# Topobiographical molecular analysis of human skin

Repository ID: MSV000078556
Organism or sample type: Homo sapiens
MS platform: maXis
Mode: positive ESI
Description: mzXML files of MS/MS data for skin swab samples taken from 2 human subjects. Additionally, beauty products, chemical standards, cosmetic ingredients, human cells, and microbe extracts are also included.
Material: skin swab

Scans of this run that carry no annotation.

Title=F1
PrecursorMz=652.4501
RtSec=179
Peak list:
147.086 <8>
199.128 <9>
235.123 <9>
262.045 <8>
307.150 <11>
309.160 <11>
310.167 <9>
337.103 <100>
337.166 <15>
338.109 <9>
339.169 <9>
462.250 <8>
635.386 <28>
636.386 <10>
END

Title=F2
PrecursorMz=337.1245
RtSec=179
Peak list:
105.028 <40>
110.069 <38>
119.092 <35>
130.079 <32>
154.978 <36>
160.993 <33>
177.113 <33>
182.109 <38>
232.123 <35>
240.125 <36>
245.155 <33>
260.082 <33>
317.133 <35>
335.180 <100>
END

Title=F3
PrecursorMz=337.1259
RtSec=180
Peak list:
103.056 <47>
127.036 <45>
144.072 <51>
151.963 <51>
201.040 <49>
202.093 <45>
227.136 <51>
243.076 <45>
258.098 <51>
275.174 <47>
311.029 <51>
317.132 <49>
335.173 <100>
335.295 <49>
END

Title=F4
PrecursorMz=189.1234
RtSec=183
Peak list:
91.054 <6>
97.102 <24>
107.088 <15>
124.969 <4>
125.097 <100>
126.100 <12>
133.104 <11>
135.080 <15>
143.106 <11>
145.930 <4>
153.091 <17>
171.103 <58>
172.105 <11>
END

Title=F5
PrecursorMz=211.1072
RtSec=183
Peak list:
105.031 <81>
107.091 <40>
109.102 <68>
133.100 <75>
135.119 <51>
137.094 <100>
145.067 <37>
149.062 <63>
149.128 <53>
165.092 <38>
167.066 <62>
167.108 <41>
178.054 <44>
193.159 <49>
END

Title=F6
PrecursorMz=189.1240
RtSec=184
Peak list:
97.101 <20>
98.104 <8>
107.086 <12>
119.089 <8>
125.096 <100>
126.098 <17>
128.057 <7>
135.082 <12>
139.987 <7>
143.122 <9>
153.090 <8>
163.018 <7>
171.074 <7>
171.100 <46>
END

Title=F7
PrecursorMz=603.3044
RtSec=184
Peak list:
139.008 <5>
209.050 <23>
227.059 <33>
245.069 <20>
261.170 <6>
263.083 <16>
265.102 <7>
265.140 <8>
365.136 <11>
415.164 <100>
416.166 <25>
417.135 <7>
417.163 <14>
433.177 <6>
END

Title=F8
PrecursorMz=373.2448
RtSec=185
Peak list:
95.086 <5>
105.069 <4>
109.101 <15>
119.086 <12>
121.100 <5>
133.099 <5>
135.117 <24>
137.097 <5>
151.148 <4>
175.148 <15>
193.160 <45>
194.159 <8>
211.169 <100>
212.173 <13>
END

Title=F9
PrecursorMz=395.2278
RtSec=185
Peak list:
165.073 <77>
173.064 <71>
193.169 <81>
243.073 <77>
252.127 <84>
268.092 <81>
290.108 <90>
293.147 <81>
297.151 <81>
337.038 <74>
357.185 <74>
392.189 <87>
393.146 <100>
393.194 <97>
END

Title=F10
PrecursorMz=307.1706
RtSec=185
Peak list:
125.098 <40>
127.080 <40>
139.076 <42>
159.122 <44>
186.050 <53>
195.139 <51>
201.072 <39>
206.156 <39>
224.105 <42>
227.062 <40>
237.032 <54>
249.118 <40>
285.010 <42>
305.136 <100>
END

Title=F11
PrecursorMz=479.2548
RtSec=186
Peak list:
107.048 <100>
133.064 <27>
137.061 <20>
147.081 <22>
151.072 <19>
187.111 <45>
211.113 <19>
281.154 <66>
282.160 <29>
299.166 <41>
305.152 <38>
317.174 <23>
323.162 <19>
331.152 <28>
END

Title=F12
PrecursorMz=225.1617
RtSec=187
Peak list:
99.044 <13>
107.086 <13>
119.086 <14>
125.095 <13>
135.117 <17>
137.096 <35>
138.100 <17>
149.094 <26>
163.114 <18>
181.123 <27>
207.033 <12>
207.137 <100>
208.141 <24>
209.110 <12>
END

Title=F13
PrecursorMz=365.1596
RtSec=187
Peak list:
106.065 <32>
121.015 <35>
149.024 <33>
191.069 <55>
203.131 <35>
233.187 <48>
251.199 <44>
252.209 <56>
308.222 <79>
309.220 <47>
326.225 <100>
327.234 <52>
334.102 <33>
363.172 <67>
END

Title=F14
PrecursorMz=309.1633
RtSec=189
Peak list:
291.134 <100>
292.137 <13>
END

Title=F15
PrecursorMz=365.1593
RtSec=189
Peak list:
127.076 <50>
165.121 <54>
171.982 <52>
192.048 <52>
233.188 <54>
238.958 <59>
243.103 <89>
248.135 <100>
265.974 <52>
274.096 <57>
310.216 <54>
326.219 <54>
327.240 <74>
345.127 <74>
END

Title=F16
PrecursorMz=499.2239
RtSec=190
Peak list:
107.045 <24>
139.104 <24>
145.101 <25>
181.049 <50>
236.072 <25>
265.074 <46>
337.105 <100>
338.110 <29>
343.103 <36>
483.067 <28>
496.192 <68>
496.280 <27>
496.692 <69>
497.183 <45>
END

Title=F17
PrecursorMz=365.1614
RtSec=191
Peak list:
101.062 <33>
121.068 <31>
137.060 <100>
162.067 <52>
163.077 <67>
231.126 <33>
237.145 <31>
247.986 <31>
250.079 <31>
265.102 <31>
285.107 <35>
330.185 <33>
330.680 <38>
363.182 <32>
END

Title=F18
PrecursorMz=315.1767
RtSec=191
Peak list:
105.033 <39>
105.071 <12>
106.037 <11>
107.049 <53>
133.066 <30>
149.059 <100>
150.063 <20>
189.169 <8>
191.104 <9>
223.173 <10>
237.092 <17>
281.170 <11>
295.134 <9>
298.202 <12>
END

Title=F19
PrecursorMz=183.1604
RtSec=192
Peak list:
95.084 <7>
97.971 <5>
109.065 <5>
123.044 <5>
123.080 <7>
133.064 <5>
141.957 <9>
153.053 <7>
155.068 <5>
156.138 <100>
157.141 <19>
165.126 <5>
171.064 <5>
181.051 <39>
END

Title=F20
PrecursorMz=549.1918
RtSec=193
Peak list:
179.002 <6>
181.047 <11>
199.064 <6>
229.134 <5>
233.078 <11>
300.136 <5>
337.104 <100>
338.109 <21>
339.113 <9>
356.170 <8>
365.135 <16>
366.148 <7>
503.267 <6>
526.985 <5>
END

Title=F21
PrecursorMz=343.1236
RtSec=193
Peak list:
105.034 <57>
125.023 <9>
149.059 <9>
163.075 <100>
164.076 <16>
181.051 <30>
182.053 <10>
199.062 <10>
265.018 <8>
289.181 <9>
325.093 <22>
325.161 <7>
326.230 <21>
341.162 <9>
END

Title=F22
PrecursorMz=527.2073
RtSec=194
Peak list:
125.062 <6>
140.046 <6>
153.054 <12>
181.049 <100>
182.051 <9>
185.081 <34>
199.059 <16>
275.091 <6>
325.092 <10>
326.102 <5>
343.101 <19>
344.104 <6>
END

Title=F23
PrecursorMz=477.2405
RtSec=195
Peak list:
194.073 <14>
195.081 <10>
201.117 <11>
205.064 <17>
210.064 <13>
211.077 <18>
212.082 <15>
219.079 <12>
223.075 <15>
237.087 <17>
267.155 <14>
279.138 <43>
297.148 <100>
298.148 <12>
END

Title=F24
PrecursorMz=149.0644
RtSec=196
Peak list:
104.920 <14>
105.034 <100>
106.031 <12>
110.013 <11>
110.123 <13>
111.969 <14>
130.009 <11>
132.003 <26>
147.078 <14>
END

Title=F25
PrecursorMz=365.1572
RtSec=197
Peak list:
153.090 <81>
185.116 <76>
186.086 <59>
195.099 <76>
197.115 <53>
237.151 <55>
251.126 <69>
251.201 <76>
252.204 <53>
309.168 <60>
309.224 <55>
327.234 <100>
349.206 <78>
362.336 <50>
END

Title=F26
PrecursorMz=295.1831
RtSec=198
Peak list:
91.060 <4>
121.042 <16>
125.060 <4>
128.078 <4>
139.113 <5>
165.088 <7>
184.138 <5>
195.141 <10>
237.213 <5>
241.140 <7>
257.246 <7>
259.148 <12>
277.154 <100>
278.157 <24>
END

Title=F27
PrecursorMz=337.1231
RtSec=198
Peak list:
127.042 <25>
145.086 <22>
171.092 <24>
172.977 <23>
189.103 <24>
195.097 <26>
207.093 <27>
211.150 <23>
219.067 <24>
223.058 <25>
282.174 <25>
284.094 <24>
322.163 <25>
335.184 <100>
END

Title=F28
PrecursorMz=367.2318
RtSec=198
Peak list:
205.078 <5>
243.099 <5>
251.123 <24>
265.144 <5>
309.170 <5>
365.136 <100>
365.197 <12>
END

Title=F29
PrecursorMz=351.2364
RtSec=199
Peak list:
99.047 <29>
124.052 <29>
141.123 <37>
220.090 <34>
232.050 <29>
235.080 <37>
237.160 <36>
267.123 <39>
285.147 <32>
287.122 <29>
297.181 <32>
313.103 <29>
349.165 <100>
349.194 <59>
END

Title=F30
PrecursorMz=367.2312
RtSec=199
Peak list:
233.110 <6>
243.095 <4>
251.124 <14>
252.126 <4>
309.163 <6>
347.199 <4>
365.136 <100>
365.189 <11>
END
